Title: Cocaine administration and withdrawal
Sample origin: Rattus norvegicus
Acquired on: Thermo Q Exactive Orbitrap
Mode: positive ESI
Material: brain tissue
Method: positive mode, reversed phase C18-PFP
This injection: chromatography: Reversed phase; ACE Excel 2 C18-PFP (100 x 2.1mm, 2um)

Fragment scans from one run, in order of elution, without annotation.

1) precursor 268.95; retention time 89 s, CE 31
m/z: 137.07
rel. int.: 100

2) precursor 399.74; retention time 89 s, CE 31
m/z: 123.18; 166.19; 197.29; 209.28; 285.69; 311.48; 328.25; 329.15; 330.08; 353.96; 381.14; 382.03; 385.03; 399.37
rel. int.: 28; 33; 28; 25; 29; 25; 94; 46; 26; 26; 100; 29; 69; 37

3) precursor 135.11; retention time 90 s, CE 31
m/z: 89.12
rel. int.: 100

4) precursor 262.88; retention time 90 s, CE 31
m/z: 86.18; 131.17; 132.20; 152.16; 173.05; 186.35; 187.10; 204.13; 215.96; 216.99; 217.97; 230.95; 243.99; 245.09
rel. int.: 7; 10; 100; 6; 33; 6; 24; 38; 58; 29; 20; 70; 51; 17

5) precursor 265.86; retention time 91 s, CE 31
m/z: 132.04; 134.13; 135.16; 150.12; 191.02; 192.00; 218.95; 220.03; 233.90; 237.07; 247.06; 248.09; 249.07; 250.98
rel. int.: 77; 10; 19; 14; 100; 14; 44; 8; 10; 7; 27; 23; 17; 66

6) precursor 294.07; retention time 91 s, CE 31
m/z: 276.20
rel. int.: 100

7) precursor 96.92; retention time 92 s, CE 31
m/z: 67.23; 69.13
rel. int.: 32; 100

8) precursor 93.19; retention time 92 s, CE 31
m/z: 57.12; 75.11
rel. int.: 13; 100

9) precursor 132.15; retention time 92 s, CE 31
m/z: 86.13
rel. int.: 100

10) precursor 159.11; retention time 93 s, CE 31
m/z: 99.14; 100.12; 117.09; 141.01
rel. int.: 100; 62; 10; 22

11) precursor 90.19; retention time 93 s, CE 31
m/z: 58.09; 60.23; 61.41; 62.13; 72.09; 73.11; 90.05
rel. int.: 3; 4; 32; 55; 100; 4; 3

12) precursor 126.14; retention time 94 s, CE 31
m/z: 109.12
rel. int.: 100

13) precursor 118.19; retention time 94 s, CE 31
m/z: 72.15
rel. int.: 100

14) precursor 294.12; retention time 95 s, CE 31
m/z: 276.16
rel. int.: 100

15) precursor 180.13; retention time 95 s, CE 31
m/z: 110.12; 133.17; 134.16; 135.11; 136.37; 137.11; 138.24; 151.23; 152.23; 160.96; 162.06; 163.15; 165.29; 180.20
rel. int.: 22; 21; 18; 35; 7; 100; 9; 3; 4; 5; 45; 37; 4; 69

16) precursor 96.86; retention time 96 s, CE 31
m/z: 55.09; 66.86; 68.16; 69.11; 79.09; 87.90; 96.95
rel. int.: 28; 4; 3; 87; 100; 3; 6

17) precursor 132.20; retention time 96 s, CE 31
m/z: 86.10
rel. int.: 100

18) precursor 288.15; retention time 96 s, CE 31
m/z: 270.13
rel. int.: 100

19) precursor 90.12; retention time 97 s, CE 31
m/z: 60.20; 61.48; 62.10; 72.02; 73.17
rel. int.: 5; 38; 33; 100; 4

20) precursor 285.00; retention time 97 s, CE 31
m/z: 153.04
rel. int.: 100

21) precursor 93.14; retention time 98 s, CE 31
m/z: 57.13; 75.14
rel. int.: 12; 100

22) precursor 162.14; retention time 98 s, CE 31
m/z: 90.10; 116.09; 144.00
rel. int.: 13; 37; 100

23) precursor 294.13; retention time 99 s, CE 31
m/z: 276.14
rel. int.: 100

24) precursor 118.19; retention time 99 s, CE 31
m/z: 72.25
rel. int.: 100

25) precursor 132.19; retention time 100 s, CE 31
m/z: 86.16
rel. int.: 100

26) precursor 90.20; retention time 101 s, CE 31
m/z: 60.60; 61.32; 62.03; 72.06
rel. int.: 8; 14; 65; 100

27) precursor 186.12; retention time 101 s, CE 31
m/z: 110.10; 119.99; 123.21; 126.16; 139.11; 140.19; 143.07; 151.05; 157.13; 158.24; 167.07; 168.29; 169.03; 170.01
rel. int.: 51; 8; 24; 9; 20; 15; 12; 13; 20; 9; 99; 73; 100; 63

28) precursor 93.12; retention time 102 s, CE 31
m/z: 57.17; 75.05
rel. int.: 12; 100

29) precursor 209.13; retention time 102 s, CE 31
m/z: 192.04
rel. int.: 100

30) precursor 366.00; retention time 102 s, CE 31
m/z: 236.12; 347.07; 348.23
rel. int.: 100; 4; 12

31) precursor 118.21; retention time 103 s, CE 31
m/z: 72.13
rel. int.: 100

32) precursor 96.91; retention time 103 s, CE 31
m/z: 55.10; 67.16; 67.98; 69.09; 79.14; 97.01
rel. int.: 61; 6; 6; 100; 89; 12

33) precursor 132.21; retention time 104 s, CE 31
m/z: 86.18
rel. int.: 100

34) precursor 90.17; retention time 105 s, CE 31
m/z: 60.24; 61.25; 62.06; 72.05; 73.06
rel. int.: 6; 20; 70; 100; 6

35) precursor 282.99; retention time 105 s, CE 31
m/z: 137.05
rel. int.: 100

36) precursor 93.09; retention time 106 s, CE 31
m/z: 57.13; 75.12
rel. int.: 14; 100

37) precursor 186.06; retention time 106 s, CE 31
m/z: 110.06; 119.98; 123.19; 138.13; 139.08; 140.13; 142.99; 149.12; 157.12; 158.06; 167.06; 168.19; 169.02; 170.10
rel. int.: 54; 8; 21; 9; 19; 14; 10; 8; 24; 27; 100; 57; 79; 48

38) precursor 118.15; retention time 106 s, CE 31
m/z: 72.14
rel. int.: 100

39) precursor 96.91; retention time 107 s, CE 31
m/z: 55.16; 67.15; 69.12; 79.09; 97.14
rel. int.: 30; 7; 86; 100; 12

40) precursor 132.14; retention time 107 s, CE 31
m/z: 86.12
rel. int.: 100

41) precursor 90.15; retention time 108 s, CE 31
m/z: 60.92; 61.93; 72.05; 73.14
rel. int.: 10; 69; 100; 5

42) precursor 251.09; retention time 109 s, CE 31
m/z: 162.12; 177.00; 178.21; 179.09; 180.19; 191.10; 192.13; 205.03; 206.13; 223.09; 232.46; 233.13; 234.13; 251.07
rel. int.: 11; 5; 5; 74; 15; 69; 9; 16; 4; 3; 7; 100; 17; 10

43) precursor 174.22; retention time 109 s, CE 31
m/z: 127.20; 128.20; 129.15; 157.10
rel. int.: 28; 100; 5; 4

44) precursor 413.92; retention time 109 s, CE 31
m/z: 137.10; 200.01; 218.14; 224.13; 242.02; 259.98; 277.88
rel. int.: 15; 9; 4; 17; 27; 32; 100

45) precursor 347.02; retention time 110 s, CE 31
m/z: 128.20; 174.17
rel. int.: 5; 100

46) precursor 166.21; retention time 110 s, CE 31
m/z: 120.07; 121.08; 149.08
rel. int.: 100; 4; 4

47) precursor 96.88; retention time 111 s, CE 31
m/z: 69.25; 79.17; 97.13
rel. int.: 32; 100; 23

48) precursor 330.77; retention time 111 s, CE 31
m/z: 120.11; 166.10
rel. int.: 7; 100

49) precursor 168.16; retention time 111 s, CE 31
m/z: 120.21; 121.12; 122.20; 150.04
rel. int.: 24; 100; 5; 4

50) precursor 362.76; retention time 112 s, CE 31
m/z: 166.16; 194.20; 195.18; 196.13; 197.15; 247.99; 316.20; 316.99; 318.28; 329.91; 344.09; 345.16; 353.08; 354.02
rel. int.: 51; 61; 25; 15; 45; 18; 37; 14; 13; 21; 100; 49; 15; 14

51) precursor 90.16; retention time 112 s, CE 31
m/z: 59.07; 60.14; 61.91; 72.15; 73.11; 90.17
rel. int.: 4; 9; 81; 100; 3; 4

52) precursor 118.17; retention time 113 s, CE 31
m/z: 72.12
rel. int.: 100

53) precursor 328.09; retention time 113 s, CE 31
m/z: 310.14
rel. int.: 100

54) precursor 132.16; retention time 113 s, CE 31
m/z: 86.14
rel. int.: 100

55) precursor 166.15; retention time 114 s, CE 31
m/z: 120.08; 149.11
rel. int.: 100; 4

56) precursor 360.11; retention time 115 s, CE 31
m/z: 124.10; 180.17; 198.10
rel. int.: 3; 5; 100

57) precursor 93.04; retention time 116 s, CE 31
m/z: 57.19; 75.06
rel. int.: 12; 100

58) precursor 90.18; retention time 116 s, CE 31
m/z: 59.20; 60.54; 61.44; 62.11; 72.11; 73.21; 90.16
rel. int.: 3; 9; 40; 52; 100; 5; 5

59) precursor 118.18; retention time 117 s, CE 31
m/z: 72.14
rel. int.: 100

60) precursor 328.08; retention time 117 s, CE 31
m/z: 310.12
rel. int.: 100

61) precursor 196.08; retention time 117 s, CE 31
m/z: 89.14; 121.07; 133.15; 140.20; 151.16; 164.00; 168.06; 169.12; 177.05; 178.06; 181.11; 196.10
rel. int.: 15; 54; 16; 6; 3; 70; 100; 9; 8; 4; 14; 4

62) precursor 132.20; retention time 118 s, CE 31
m/z: 86.11
rel. int.: 100

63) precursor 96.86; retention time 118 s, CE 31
m/z: 55.22; 67.23; 68.27; 69.15; 79.09; 81.04; 97.14
rel. int.: 22; 5; 4; 64; 100; 4; 4

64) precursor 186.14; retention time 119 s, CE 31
m/z: 104.15; 110.04; 123.06; 139.13; 140.13; 143.13; 149.19; 151.09; 157.11; 158.09; 167.06; 168.22; 169.02; 170.09
rel. int.: 6; 46; 21; 18; 14; 10; 7; 13; 19; 8; 83; 45; 100; 42

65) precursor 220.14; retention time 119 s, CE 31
m/z: 90.08; 116.13; 174.18; 184.08; 202.08
rel. int.: 37; 4; 3; 23; 100

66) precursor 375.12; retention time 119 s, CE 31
m/z: 340.13; 357.01; 357.97
rel. int.: 65; 18; 100

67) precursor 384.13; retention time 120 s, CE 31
m/z: 252.10; 253.14
rel. int.: 100; 4

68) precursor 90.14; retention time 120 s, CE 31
m/z: 60.69; 61.48; 62.12; 72.06; 90.20
rel. int.: 5; 24; 42; 100; 3

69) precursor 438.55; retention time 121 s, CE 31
m/z: 196.08; 223.08; 274.11; 276.11; 363.01; 371.76; 373.17; 375.84; 378.99; 393.14; 420.10; 421.19; 425.19; 430.15
rel. int.: 38; 17; 13; 47; 32; 14; 18; 14; 35; 13; 39; 100; 16; 22

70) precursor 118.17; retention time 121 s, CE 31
m/z: 72.10
rel. int.: 100

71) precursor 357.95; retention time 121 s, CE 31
m/z: 137.13; 196.16; 340.10
rel. int.: 3; 100; 24

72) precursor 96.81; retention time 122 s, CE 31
m/z: 55.19; 67.22; 69.16; 79.18; 97.20
rel. int.: 50; 6; 74; 100; 16

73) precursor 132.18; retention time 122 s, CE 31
m/z: 86.25
rel. int.: 100

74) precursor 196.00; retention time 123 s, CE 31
m/z: 70.12; 137.08; 154.16; 163.93; 178.09; 179.14
rel. int.: 3; 47; 100; 63; 3; 7

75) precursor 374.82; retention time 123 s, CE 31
m/z: 189.97; 301.42; 312.97; 315.20; 328.06; 339.48; 340.21; 342.08; 345.58; 356.09; 357.18; 358.04; 365.06; 366.29
rel. int.: 7; 6; 8; 7; 6; 8; 55; 6; 7; 31; 60; 100; 6; 5

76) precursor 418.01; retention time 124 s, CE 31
m/z: 400.08
rel. int.: 100

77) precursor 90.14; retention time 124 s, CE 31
m/z: 61.10; 62.02; 72.07; 90.08
rel. int.: 13; 54; 100; 3

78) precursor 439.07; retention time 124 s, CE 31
m/z: 152.17; 223.12; 224.13; 355.78
rel. int.: 27; 100; 12; 5

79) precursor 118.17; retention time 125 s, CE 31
m/z: 72.11
rel. int.: 100

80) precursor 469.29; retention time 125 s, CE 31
m/z: 156.53; 157.24; 158.21; 185.03; 186.01; 256.13; 271.33; 391.11; 419.14; 423.25; 448.10; 450.30; 451.44; 454.04
rel. int.: 10; 64; 5; 100; 7; 13; 4; 5; 4; 7; 16; 11; 28; 6

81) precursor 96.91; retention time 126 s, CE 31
m/z: 55.15; 67.08; 69.12; 70.22; 78.58; 79.19; 97.20
rel. int.: 31; 7; 81; 3; 5; 100; 10

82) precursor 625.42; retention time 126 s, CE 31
m/z: 256.02; 419.18; 494.51; 503.48; 504.58; 532.20; 540.22; 563.31; 563.99; 572.05; 579.59; 601.62; 607.54; 613.42
rel. int.: 6; 10; 7; 70; 12; 8; 15; 12; 100; 22; 16; 12; 32; 10

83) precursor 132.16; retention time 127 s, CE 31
m/z: 86.24
rel. int.: 100

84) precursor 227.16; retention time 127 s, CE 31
m/z: 100.13; 209.14
rel. int.: 6; 100

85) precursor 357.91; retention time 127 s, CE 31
m/z: 196.09; 244.14; 269.05; 270.19; 298.26; 311.22; 312.13; 313.13; 315.12; 326.29; 339.26; 340.18; 341.15; 348.11
rel. int.: 100; 7; 17; 7; 11; 11; 8; 7; 11; 20; 23; 35; 7; 8

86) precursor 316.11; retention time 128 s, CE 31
m/z: 270.16; 271.10
rel. int.: 100; 11

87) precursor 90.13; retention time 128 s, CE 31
m/z: 61.03; 61.84; 72.13; 73.14
rel. int.: 3; 80; 100; 5

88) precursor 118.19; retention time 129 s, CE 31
m/z: 72.17
rel. int.: 100

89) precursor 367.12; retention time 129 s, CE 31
m/z: 229.21; 271.17; 331.14; 349.08
rel. int.: 11; 4; 10; 100

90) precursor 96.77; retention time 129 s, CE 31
m/z: 55.18; 67.09; 69.17; 79.18; 80.30; 97.11
rel. int.: 38; 8; 85; 100; 4; 7

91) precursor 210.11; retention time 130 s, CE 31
m/z: 191.11; 192.12; 193.13
rel. int.: 28; 100; 43
